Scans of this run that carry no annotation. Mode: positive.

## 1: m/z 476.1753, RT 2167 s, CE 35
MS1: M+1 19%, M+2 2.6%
# mass,Int. (%)
279.0741,100
165.0694,53
326.7587,42
147.0126,39
308.9975,32
207.0690,29
189.0992,24
344.1491,17
312.1802,16
261.0683,11
243.0112,11
297.0250,10
458.4937,9
295.0642,8
325.8320,7
150.0703,6
259.1306,5
347.2524,5

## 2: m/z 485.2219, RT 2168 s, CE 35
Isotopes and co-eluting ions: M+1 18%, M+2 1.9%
# mass,Int. (%)
338.8940,100
321.0117,95
146.9952,46
308.9789,32
305.1402,30
467.2700,26
320.1891,16
162.9314,16
323.0543,14
354.1861,10
466.2802,8
215.1771,7
355.3494,7
144.9261,6
159.0402,5
303.1165,4

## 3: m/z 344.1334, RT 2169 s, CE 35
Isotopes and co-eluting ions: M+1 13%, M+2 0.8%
# mass,Int. (%)
164.9728,100
146.9974,70
308.9018,20
180.0861,11
181.9703,9

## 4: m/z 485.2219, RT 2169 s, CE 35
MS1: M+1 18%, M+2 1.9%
# mass,Int. (%)
468.3524,100
356.2938,53
320.8534,42
338.7506,28
322.1196,25
339.8439,18
147.0363,15
308.8376,14
324.2687,12
467.2217,11
450.1849,10
476.8135,9
449.4201,8
309.9104,8
451.0151,7
456.0815,6
159.0215,6
163.1016,6

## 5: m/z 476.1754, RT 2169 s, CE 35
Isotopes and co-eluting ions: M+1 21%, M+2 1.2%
# mass,Int. (%)
279.1604,100
165.0392,69
147.0405,44
326.3676,25
308.9988,25
188.9877,23
206.9799,22
261.0743,19
327.0289,16
344.1793,15
312.1156,14
243.1478,11
458.4690,10
258.8242,9
296.8569,9
294.7686,9
329.2570,9
347.0627,7

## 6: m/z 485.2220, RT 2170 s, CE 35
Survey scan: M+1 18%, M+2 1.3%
# mass,Int. (%)
320.9532,100
338.9385,77
146.9953,47
308.8795,29
305.1627,26
466.6805,20
320.2814,13
302.9853,13
144.9954,12
162.9049,10
338.3110,10
215.1375,7
354.2417,7
467.4331,7
323.0034,7
322.3242,6
355.4407,6
420.3874,5

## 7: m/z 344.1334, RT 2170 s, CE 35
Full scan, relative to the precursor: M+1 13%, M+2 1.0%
# mass,Int. (%)
164.9589,100
147.0015,66
309.0942,15
180.0370,11
182.0467,8

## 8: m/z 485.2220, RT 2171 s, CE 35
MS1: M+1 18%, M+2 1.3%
# mass,Int. (%)
356.2793,100
468.3772,91
321.9130,59
339.0214,52
320.9106,51
467.6577,42
340.0923,32
450.4408,30
306.2418,18
147.0688,18
163.0629,15
324.2888,14
309.7831,13
379.3601,12
405.4619,10
274.3069,9
305.1420,9
249.0113,8

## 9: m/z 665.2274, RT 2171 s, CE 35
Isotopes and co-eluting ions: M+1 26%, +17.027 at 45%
# mass,Int. (%)
503.1952,100
647.4929,91
536.1103,70
621.5413,60
542.4977,51
599.4008,49
565.4654,41
646.5244,40
653.7343,39
533.4037,38
462.3187,36
284.2111,35
394.9279,35
609.3067,34
532.3596,33
513.1870,33
501.9417,32
642.1022,31

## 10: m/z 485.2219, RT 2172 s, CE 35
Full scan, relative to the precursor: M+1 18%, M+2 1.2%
# mass,Int. (%)
338.9174,100
321.0104,78
305.0192,28
308.9547,27
146.9513,27
467.2240,17
162.8181,16
320.1974,12
466.5172,11
308.2718,9
354.1429,8
303.1238,6
215.1771,6
145.0920,6
355.2454,6
322.9267,5

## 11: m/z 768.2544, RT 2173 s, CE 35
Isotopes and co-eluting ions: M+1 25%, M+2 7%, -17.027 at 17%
# mass,Int. (%)
410.9863,100
393.0989,80
375.1849,33
230.9661,21
248.9776,15
391.1893,14
732.8543,12
570.7925,11
373.1923,10
356.9958,10
553.0235,10
410.2951,7
750.5109,6
408.9439,6
269.0054,6
339.0969,6
253.1454,5

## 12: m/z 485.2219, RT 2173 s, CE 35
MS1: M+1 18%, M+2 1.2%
# mass,Int. (%)
468.2708,100
356.3400,96
320.7869,51
321.8849,40
324.1628,30
146.9303,26
355.7212,26
339.1591,19
147.9515,18
162.9614,18
306.0486,16
467.4583,16
309.7364,16
339.8199,11
308.9027,11
170.0561,11
468.9593,8
398.1793,8

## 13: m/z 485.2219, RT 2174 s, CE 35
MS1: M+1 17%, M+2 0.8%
# mass,Int. (%)
320.8856,100
339.0849,71
147.0333,38
305.2271,29
308.9604,29
162.9479,23
467.2665,14
322.7617,10
144.9678,7
466.5317,7
302.7769,7
308.3070,5
319.7095,5

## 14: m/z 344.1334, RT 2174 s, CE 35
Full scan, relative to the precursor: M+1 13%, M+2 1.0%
# mass,Int. (%)
165.0064,100
146.9744,69
308.8798,18
180.0115,11
181.9645,8

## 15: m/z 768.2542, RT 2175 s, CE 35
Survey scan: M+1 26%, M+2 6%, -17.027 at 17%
# mass,Int. (%)
411.0177,100
393.0949,79
231.0986,38
374.9818,26
248.9702,19
410.3404,17
571.4493,16
391.0897,15
392.2895,12
357.0389,12
570.7119,11
409.1277,11
553.1915,10
588.7094,8
373.2764,6
287.1990,6
738.8600,6
715.1674,6

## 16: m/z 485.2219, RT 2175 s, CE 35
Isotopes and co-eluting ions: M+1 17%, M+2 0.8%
# mass,Int. (%)
356.1834,100
468.3085,57
320.9152,29
338.9580,27
324.1818,23
321.8105,18
467.4277,16
339.7416,14
450.1233,13
469.3745,11
147.1639,11
451.1406,10
308.8929,8
323.3364,5
464.2432,5
306.2615,5
303.0229,4

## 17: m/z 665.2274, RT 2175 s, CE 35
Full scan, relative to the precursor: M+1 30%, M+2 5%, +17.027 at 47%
# mass,Int. (%)
501.2552,100
646.4890,91
647.5555,74
584.2618,70
575.2280,57
346.1669,56
503.2942,54
621.6777,48
451.3289,38
435.2324,36
535.9479,35
547.4104,29
554.1136,27
487.2578,26
533.9962,25
610.3643,23
459.2451,22
382.9500,22

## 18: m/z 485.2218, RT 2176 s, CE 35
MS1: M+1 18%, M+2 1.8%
# mass,Int. (%)
321.0151,100
338.8493,85
147.0037,38
309.0685,29
305.1750,27
162.9966,23
320.1055,15
466.6935,14
467.4378,9
308.3667,9
144.9599,7
323.1822,5
411.4117,5

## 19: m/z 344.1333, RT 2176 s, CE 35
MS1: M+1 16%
# mass,Int. (%)
164.9799,100
146.9887,71
308.9834,16
180.0930,12
181.9930,9

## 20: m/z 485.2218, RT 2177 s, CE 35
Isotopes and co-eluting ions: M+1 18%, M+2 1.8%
# mass,Int. (%)
356.2908,100
468.3449,65
467.7044,38
338.8717,31
324.3294,29
450.1743,27
321.1088,25
339.9850,21
322.0620,19
147.0319,17
320.0891,16
162.8941,16
306.1557,14
308.8342,13
148.0546,10
305.0807,10
469.0865,9
394.1190,9

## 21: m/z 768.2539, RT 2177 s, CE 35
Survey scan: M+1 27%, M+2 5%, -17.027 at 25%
# mass,Int. (%)
393.0188,100
410.9218,89
374.9352,28
391.0045,28
230.9851,27
410.2403,22
570.9930,16
409.1647,13
552.8864,12
248.8553,12
373.2172,11
253.1760,11
588.7635,10
535.0645,10
357.0660,7
517.3559,5
305.2156,5
750.5559,5

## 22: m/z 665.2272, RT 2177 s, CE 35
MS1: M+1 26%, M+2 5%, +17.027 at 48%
# mass,Int. (%)
647.4635,100
503.2177,82
646.8427,60
621.6904,54
533.1304,48
496.9760,38
542.5427,36
574.9761,33
561.8480,32
396.4444,28
620.1578,27
628.5544,27
585.1826,24
502.3610,23
304.1988,21
605.4645,21
466.4678,21
388.3397,20

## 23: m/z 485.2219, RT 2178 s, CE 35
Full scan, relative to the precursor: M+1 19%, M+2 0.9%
# mass,Int. (%)
320.9036,100
338.8774,92
146.8626,51
309.0023,39
305.0540,29
162.9036,26
320.1232,23
467.1078,18
303.1460,10
338.0755,8
466.3410,7
144.9932,7
322.3221,5
158.9821,4
176.8646,4
285.0151,4

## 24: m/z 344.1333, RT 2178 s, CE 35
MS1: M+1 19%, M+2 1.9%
# mass,Int. (%)
164.9785,100
146.9960,73
308.9858,17
180.1207,12
182.0050,10

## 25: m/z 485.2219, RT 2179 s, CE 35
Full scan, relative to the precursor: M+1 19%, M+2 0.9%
# mass,Int. (%)
356.1868,100
468.1122,93
339.0904,34
320.9564,29
476.9086,23
340.1189,19
322.0298,15
450.2269,15
324.2469,13
422.2020,13
451.1074,12
147.0787,9
385.8749,7
306.2277,7
438.3410,7
163.9053,5
405.0348,5
478.3840,4

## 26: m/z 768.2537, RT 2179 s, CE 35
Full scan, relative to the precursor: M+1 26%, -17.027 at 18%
# mass,Int. (%)
411.0162,100
392.9846,91
231.0623,40
375.0657,36
570.9416,15
356.9528,15
391.1719,14
392.3701,13
553.1064,11
248.9790,11
410.3309,9
271.0370,9
540.0308,7
409.3242,7
373.2613,7
315.1049,6
517.1907,6
565.6474,6

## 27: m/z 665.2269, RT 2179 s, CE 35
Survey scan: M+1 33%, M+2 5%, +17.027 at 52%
# mass,Int. (%)
647.2334,100
503.0656,34
489.5240,31
634.1547,22
431.0944,20
617.1380,19
575.1070,19
451.4733,16
461.2490,15
571.7639,15
441.3457,14
629.3512,14
625.8151,12
621.1722,11
325.2151,10
439.3515,10
523.3821,10
587.1818,10

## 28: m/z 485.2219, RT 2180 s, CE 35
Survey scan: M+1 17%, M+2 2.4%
# mass,Int. (%)
338.9702,100
321.0410,95
146.9013,52
308.6889,35
305.1063,30
163.0301,16
338.3466,16
467.1365,16
466.4178,15
322.8386,12
302.8558,11
320.1234,11
355.4099,8
145.0323,7
449.3712,5
468.1310,5

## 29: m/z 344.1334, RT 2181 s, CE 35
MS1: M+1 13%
# mass,Int. (%)
164.9739,100
146.9861,70
309.0756,18
180.0896,11
182.0399,8

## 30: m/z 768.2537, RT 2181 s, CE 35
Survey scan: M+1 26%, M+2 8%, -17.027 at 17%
# mass,Int. (%)
410.8610,100
392.9628,97
230.8712,23
374.9244,22
391.2525,19
409.1962,12
357.0466,12
749.5128,11
248.8832,10
552.9138,10
570.7921,10
252.9449,9
269.3128,8
373.2231,8
287.0749,7
588.3760,6
732.3224,6
750.6069,5

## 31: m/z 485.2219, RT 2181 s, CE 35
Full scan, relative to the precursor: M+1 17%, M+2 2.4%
# mass,Int. (%)
468.2098,100
356.1684,98
320.9836,34
338.8123,23
322.0773,22
162.8896,17
339.8459,16
323.1744,16
451.1324,14
450.1830,14
146.9670,14
304.0399,10
324.0779,10
308.9927,10
357.1443,9
335.1340,9
469.3918,8
333.1948,8

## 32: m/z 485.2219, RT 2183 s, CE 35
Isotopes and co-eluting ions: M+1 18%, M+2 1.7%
# mass,Int. (%)
338.9435,100
321.1249,75
147.0035,48
308.8903,44
467.2865,31
305.1395,21
162.9257,20
322.8077,17
144.8455,15
466.4142,13
476.3106,10
449.3342,9
333.2291,6
441.3147,6
420.3446,6
335.2786,6
302.9278,5
284.9281,5

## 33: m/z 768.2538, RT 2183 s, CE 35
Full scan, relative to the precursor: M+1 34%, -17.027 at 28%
# mass,Int. (%)
392.8952,100
410.9214,97
230.9843,28
375.1807,24
571.3332,19
409.0150,17
248.8719,16
390.9234,15
410.1902,14
357.0199,13
553.1612,13
732.8223,11
323.1551,8
570.5958,8
749.5190,6
696.9191,6
269.2549,6
253.1553,5

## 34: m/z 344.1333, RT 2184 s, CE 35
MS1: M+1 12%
# mass,Int. (%)
164.9885,100
146.9543,69
308.9881,16
180.0375,11
182.0049,9

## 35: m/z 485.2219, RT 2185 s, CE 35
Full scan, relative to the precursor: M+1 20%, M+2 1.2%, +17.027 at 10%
# mass,Int. (%)
320.8412,100
338.9988,55
146.9720,48
467.3240,31
466.6525,27
323.0743,21
305.0407,17
162.9666,14
338.3323,14
449.3501,9
299.1863,9
322.3854,8
303.3190,8
309.1274,7
354.2352,7
448.2315,7
403.2633,7
475.2940,7

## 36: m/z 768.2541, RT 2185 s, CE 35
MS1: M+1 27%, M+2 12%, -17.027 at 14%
# mass,Int. (%)
410.9459,100
393.0153,65
230.9983,27
374.9775,26
248.8350,16
391.0303,12
357.0709,12
571.0527,12
392.3129,8
750.5926,6
373.2198,5
639.3127,4
323.2816,4
427.3536,4
570.0873,4
516.5070,4

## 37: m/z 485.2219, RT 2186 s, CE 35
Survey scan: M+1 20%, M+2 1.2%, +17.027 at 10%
# mass,Int. (%)
325.2488,100
469.3303,14
468.3551,13
451.3488,6
441.2657,6
450.2323,5
356.1892,5
357.1417,4
340.2469,4
338.8108,4
475.5635,4
423.1268,4

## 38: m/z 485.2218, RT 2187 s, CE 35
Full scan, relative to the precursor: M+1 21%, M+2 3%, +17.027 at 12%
# mass,Int. (%)
320.9615,100
339.1012,74
467.3445,65
305.1996,40
146.9780,30
316.1506,30
466.3840,28
163.0125,20
333.3201,19
404.2799,19
335.2336,17
356.0707,17
299.1242,15
362.2112,12
338.0949,12
322.7287,11
442.1984,10
476.0583,10

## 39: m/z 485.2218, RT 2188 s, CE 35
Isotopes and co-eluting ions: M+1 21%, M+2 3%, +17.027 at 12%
# mass,Int. (%)
325.1431,100
469.3206,25
468.2013,12
425.2119,6
355.2611,5
451.3661,5
477.8170,5
441.0561,4

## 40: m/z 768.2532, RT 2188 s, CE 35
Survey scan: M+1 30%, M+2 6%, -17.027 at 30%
# mass,Int. (%)
392.9619,100
411.1111,89
230.9488,32
410.4797,31
375.2581,30
390.9487,26
571.3871,17
409.1804,13
570.4782,12
750.3537,11
732.7947,10
249.0396,10
734.8597,9
357.1773,7
656.4086,7
715.3489,7
270.8622,6
305.2196,5

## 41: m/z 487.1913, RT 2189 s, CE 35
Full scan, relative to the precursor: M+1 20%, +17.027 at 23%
# mass,Int. (%)
325.2209,100
469.2735,16
468.2663,8
307.3233,7
406.2309,6
337.2932,5
441.1913,4

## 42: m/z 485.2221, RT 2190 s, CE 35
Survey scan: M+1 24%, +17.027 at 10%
# mass,Int. (%)
320.7834,100
467.1419,81
335.1583,76
338.9698,69
316.2134,53
299.0590,43
466.4201,42
420.8468,38
475.5757,28
449.0139,27
403.2913,26
305.0334,25
147.0826,25
453.1795,19
412.4679,18
476.9688,18
333.1909,18
162.8589,17

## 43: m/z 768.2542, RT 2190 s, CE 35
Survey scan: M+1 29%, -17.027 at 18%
# mass,Int. (%)
410.7543,100
392.8224,72
231.0647,44
373.0650,26
553.0714,24
749.3561,20
390.9841,20
357.0208,19
375.2441,19
269.1930,18
716.9591,18
570.3563,18
249.0006,14
571.3348,14
750.4064,13
732.6213,13
323.2609,13
562.2077,12

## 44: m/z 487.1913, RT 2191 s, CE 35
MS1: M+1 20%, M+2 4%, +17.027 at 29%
# mass,Int. (%)
325.1764,100
469.3391,19
468.0997,17
307.2795,6
357.1946,5
478.0951,5
299.2591,4
450.9584,4

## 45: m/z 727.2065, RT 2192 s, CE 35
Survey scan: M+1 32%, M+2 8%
# mass,Int. (%)
271.1589,100
565.2394,67
433.1554,55
595.2477,15
708.2736,6
690.3862,6
709.2684,6
403.2100,5
577.3832,5

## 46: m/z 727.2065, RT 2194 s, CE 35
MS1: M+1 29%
# mass,Int. (%)
271.1314,100
565.2547,59
433.1422,54
709.2529,7
595.2122,6
693.7556,6
313.2774,4
564.5751,4

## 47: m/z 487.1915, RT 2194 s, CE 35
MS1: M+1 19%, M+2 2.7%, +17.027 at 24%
# mass,Int. (%)
325.1513,100
469.2934,46
441.2069,30
468.4985,26
451.5099,19
478.5822,18
477.6749,18
309.2158,12
355.1510,12
335.1992,11
356.7489,11
413.1182,8
315.1461,8
406.1158,8
456.7871,7
470.2167,7
191.0753,7
440.4180,7

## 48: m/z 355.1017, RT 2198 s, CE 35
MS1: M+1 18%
# mass,Int. (%)
162.9754,100
193.0810,10
337.1827,7

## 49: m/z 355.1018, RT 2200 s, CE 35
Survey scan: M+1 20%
# mass,Int. (%)
162.9828,100
193.0088,10
337.1688,5

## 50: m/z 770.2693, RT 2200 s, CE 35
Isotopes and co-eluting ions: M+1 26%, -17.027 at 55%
# mass,Int. (%)
410.8290,100
392.9862,50
375.0968,34
230.9854,20
590.9548,17
428.9068,16
590.2097,10
357.1044,9
249.0239,9
392.2957,9
223.1059,5
289.1340,5
342.9155,5
253.1538,4
265.1785,4

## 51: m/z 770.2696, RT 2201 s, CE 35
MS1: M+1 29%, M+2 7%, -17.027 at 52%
# mass,Int. (%)
411.0180,100
392.9655,77
375.0615,37
590.8217,26
230.9901,20
428.8832,17
357.1125,11
410.1712,10
248.9600,8
289.1065,6
342.7264,4
307.1898,4

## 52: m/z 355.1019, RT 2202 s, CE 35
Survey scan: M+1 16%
# mass,Int. (%)
162.9982,100
192.9989,8
337.1103,5

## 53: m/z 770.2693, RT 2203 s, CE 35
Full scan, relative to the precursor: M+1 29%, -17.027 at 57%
# mass,Int. (%)
410.8571,100
392.9812,51
375.0230,27
231.0311,21
428.8627,15
590.9868,12
392.2687,9
357.1591,8
590.3538,7
248.9868,6
289.1433,6
572.6338,5
307.3375,4

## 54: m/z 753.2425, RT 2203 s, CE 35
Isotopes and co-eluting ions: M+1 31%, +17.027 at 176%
# mass,Int. (%)
735.4034,100
704.9101,60
582.4284,53
583.5190,48
623.0214,43
452.1423,32
734.4804,28
579.2276,27
700.1841,27
691.1425,26
445.0350,24
673.4910,22
713.7693,21
694.9500,19
501.4473,16
505.2642,16
707.8780,15
504.4736,14

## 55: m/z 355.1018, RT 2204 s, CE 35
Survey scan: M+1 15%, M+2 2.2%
# mass,Int. (%)
162.9986,100
193.0726,10
337.2459,7

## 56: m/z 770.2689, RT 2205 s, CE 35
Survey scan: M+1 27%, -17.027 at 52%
# mass,Int. (%)
411.0055,100
392.9279,60
375.2422,25
230.9888,21
590.7588,18
428.7831,17
410.2050,12
248.8697,10
356.8956,9
307.2128,5
392.0065,4
289.1424,4
265.0129,4

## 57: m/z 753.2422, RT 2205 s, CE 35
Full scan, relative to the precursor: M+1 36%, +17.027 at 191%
# mass,Int. (%)
735.3488,100
582.6721,59
673.4623,50
591.3343,47
583.3190,41
736.1069,37
603.3198,33
687.2801,32
539.5201,32
624.4443,30
633.2703,26
601.4693,23
415.1409,22
392.8981,21
617.6093,20
728.6578,19
709.5932,19
548.2148,18

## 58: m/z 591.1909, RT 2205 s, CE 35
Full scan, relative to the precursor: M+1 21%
# mass,Int. (%)
572.2905,100
573.2824,61
260.2915,44
425.1728,23
579.3509,19
547.3176,19
516.3694,19
554.3824,18
393.2513,17
501.4694,17
458.4201,14
581.8509,14
442.8758,13
429.0043,12
536.1201,11
457.7407,11
279.3087,10
450.9443,10

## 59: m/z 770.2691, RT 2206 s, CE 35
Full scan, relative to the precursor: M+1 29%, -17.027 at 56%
# mass,Int. (%)
410.8360,100
393.1638,51
392.4678,21
375.2512,20
428.9914,18
230.9325,17
590.7177,14
357.0028,12
248.9490,6

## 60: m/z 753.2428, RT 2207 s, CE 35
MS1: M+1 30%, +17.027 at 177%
# mass,Int. (%)
582.5341,100
591.3081,90
735.5472,75
673.4598,54
743.1030,37
655.5314,34
583.5589,26
487.4424,26
599.3154,26
624.3491,25
623.5628,24
686.7113,23
716.3956,20
539.6634,20
548.2511,20
568.1299,18
689.9545,17
416.9924,16

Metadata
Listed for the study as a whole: Petroselinum crispum, blank sample
MS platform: LTQ-FT (Thermo Fisher Scientific)
Sample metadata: cultivar: Paramount; treatment: cultivation shelf grown, 34S labeled; organism: Petroselinum crispum
Data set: LC-MS analysis of parsley
Repository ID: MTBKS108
